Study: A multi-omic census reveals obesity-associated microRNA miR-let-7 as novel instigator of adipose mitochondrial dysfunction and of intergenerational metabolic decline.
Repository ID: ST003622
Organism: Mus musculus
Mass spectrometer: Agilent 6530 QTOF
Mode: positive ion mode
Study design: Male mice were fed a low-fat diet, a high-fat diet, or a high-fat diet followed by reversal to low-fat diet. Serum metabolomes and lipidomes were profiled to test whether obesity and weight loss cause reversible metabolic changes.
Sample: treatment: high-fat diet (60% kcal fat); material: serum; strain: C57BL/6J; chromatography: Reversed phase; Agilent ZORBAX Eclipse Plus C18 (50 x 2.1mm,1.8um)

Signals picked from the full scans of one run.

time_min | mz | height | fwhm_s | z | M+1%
8.45 | 391.285 | 1.6e3 | 24 | - | -
8.45 | 501.163 | 7.0e2 | 4 | - | -
8.46 | 114.066 | 1.6e3 | 3 | - | -
8.46 | 645.475 | 7.3e2 | 5 | - | -
8.46 | 895.493 | 6.7e2 | 5 | - | -
8.47 | 393.296 | 6.8e2 | 15 | - | -
8.47 | 417.300 | 1.9e3 | 19 | 1 | 25
8.48 | 122.094 | 1.0e3 | 3 | - | -
8.48 | 294.179 | 9.3e2 | 10 | - | -
8.48 | 678.471 | 7.4e2 | 7 | - | -
8.48 | 340.382 | 1.9e3 | 1 | - | -
8.48 | 273.172 | 6.9e2 | 3 | - | -
8.49 | 135.003 | 8.6e2 | 8 | - | -
8.49 | 128.151 | 7.8e2 | 19 | - | -
8.49 | 227.123 | 1.4e3 | 3 | - | -
8.49 | 276.170 | 1.0e3 | 6 | - | -
8.50 | 770.857 | 9.0e2 | 4 | - | -
8.51 | 122.089 | 1.2e3 | 3 | - | -
8.51 | 443.305 | 1.6e3 | 11 | - | -
8.51 | 703.481 | 9.4e2 | 7 | - | -
8.51 | 426.316 | 8.3e2 | 6 | - | -
8.52 | 906.827 | 8.7e2 | 12 | - | -
8.52 | 261.130 | 7.1e2 | 5 | - | -
8.52 | 456.301 | 6.8e2 | 2 | - | -
8.52 | 64.082 | 8.8e2 | 25 | - | -
8.52 | 147.077 | 8.7e2 | 8 | - | -
8.52 | 377.225 | 7.2e2 | 3 | - | -
8.52 | 195.123 | 7.1e2 | 5 | - | -
8.53 | 227.127 | 1.3e3 | 4 | - | -
8.53 | 501.168 | 9.4e2 | 12 | - | -
8.53 | 601.440 | 7.8e2 | 10 | - | -
8.53 | 509.281 | 7.2e2 | 7 | - | -
8.53 | 473.271 | 9.4e2 | 8 | - | -
8.53 | 229.273 | 7.4e2 | 15 | - | -
8.54 | 770.851 | 9.7e2 | 11 | - | -
8.54 | 103.131 | 9.2e2 | 11 | - | -
8.54 | 229.271 | 7.3e2 | 6 | - | -
8.54 | 434.194 | 6.9e2 | 5 | - | -
8.54 | 861.616 | 7.9e2 | 10 | - | -
8.54 | 121.171 | 7.7e2 | 6 | - | -
8.55 | 435.328 | 9.4e2 | 7 | - | -
8.56 | 894.485 | 9.3e2 | 23 | 1 | 59
8.56 | 448.350 | 8.0e2 | 13 | - | -
8.56 | 242.927 | 9.7e2 | 8 | - | -
8.57 | 271.187 | 1.6e3 | 4 | - | -
8.57 | 261.132 | 9.5e2 | 7 | - | -
8.57 | 983.715 | 8.4e2 | 12 | - | -
8.57 | 459.275 | 8.0e2 | 6 | - | -
8.57 | 360.342 | 6.7e2 | 16 | - | -
8.57 | 145.078 | 1.5e3 | 5 | - | -
8.57 | 405.297 | 1.1e3 | 7 | - | -
8.57 | 249.207 | 1.0e3 | 4 | - | -
8.57 | 997.686 | 9.6e2 | 4 | - | -
8.58 | 257.304 | 1.0e3 | 6 | - | -
8.58 | 304.304 | 6.9e2 | 3 | - | -
8.58 | 182.189 | 1.3e3 | 11 | - | -
8.58 | 149.119 | 6.7e2 | 3 | - | -
8.59 | 263.080 | 6.8e2 | 5 | - | -
8.59 | 766.531 | 9.2e2 | 16 | - | -
8.59 | 178.122 | 6.9e2 | 8 | - | -
8.60 | 498.902 | 1.4e3 | 13 | - | -
8.60 | 147.984 | 1.3e3 | 19 | - | -
8.60 | 406.199 | 1.3e3 | 2 | - | -
8.60 | 685.438 | 7.2e2 | 13 | - | -
8.61 | 997.697 | 8.4e2 | 10 | 1 | 65
8.61 | 535.404 | 6.9e2 | 9 | - | -
8.61 | 424.491 | 6.7e2 | 2 | - | -
8.62 | 121.170 | 8.4e2 | 9 | - | -
8.63 | 227.124 | 1.7e3 | 13 | - | -
8.63 | 984.711 | 7.3e2 | 3 | - | -
8.63 | 443.301 | 1.4e3 | 6 | - | -
8.63 | 557.414 | 7.9e2 | 11 | 2 | 58
8.63 | 158.152 | 7.7e2 | 6 | - | -
8.63 | 471.271 | 7.6e2 | 5 | - | -
8.64 | 294.182 | 8.5e2 | 8 | - | -
8.64 | 900.438 | 7.9e2 | 4 | - | -
8.65 | 228.270 | 3.2e3 | 2 | - | -
8.65 | 422.328 | 1.7e3 | 8 | - | -
8.65 | 434.193 | 7.0e2 | 2 | - | -
8.65 | 455.302 | 2.0e3 | 16 | - | -
8.65 | 435.330 | 1.0e3 | 4 | - | -
8.66 | 340.359 | 2.0e3 | 24 | - | -
8.66 | 485.193 | 1.4e3 | 19 | - | -
8.66 | 983.712 | 9.1e2 | 21 | 1 | 72
8.66 | 304.298 | 7.4e2 | 3 | - | -
8.67 | 480.235 | 1.4e3 | 24 | - | -
8.67 | 217.105 | 1.4e3 | 28 | - | -
8.67 | 999.707 | 7.3e2 | 3 | - | -
8.67 | 57.071 | 1.2e3 | 29 | - | -
8.67 | 448.354 | 8.1e2 | 6 | - | -
8.68 | 458.282 | 1.6e3 | 17 | - | -
8.68 | 85.102 | 2.8e3 | 60 | - | -
8.68 | 634.874 | 1.5e3 | 7 | - | -
8.68 | 352.336 | 1.0e3 | 12 | - | -
8.69 | 501.169 | 8.3e2 | 4 | - | -
8.69 | 271.156 | 6.9e2 | 4 | - | -
8.70 | 135.001 | 7.2e2 | 5 | - | -
8.70 | 182.192 | 1.0e3 | 5 | - | -
8.70 | 513.391 | 8.2e2 | 6 | - | -
8.71 | 447.347 | 2.1e3 | 39 | - | -
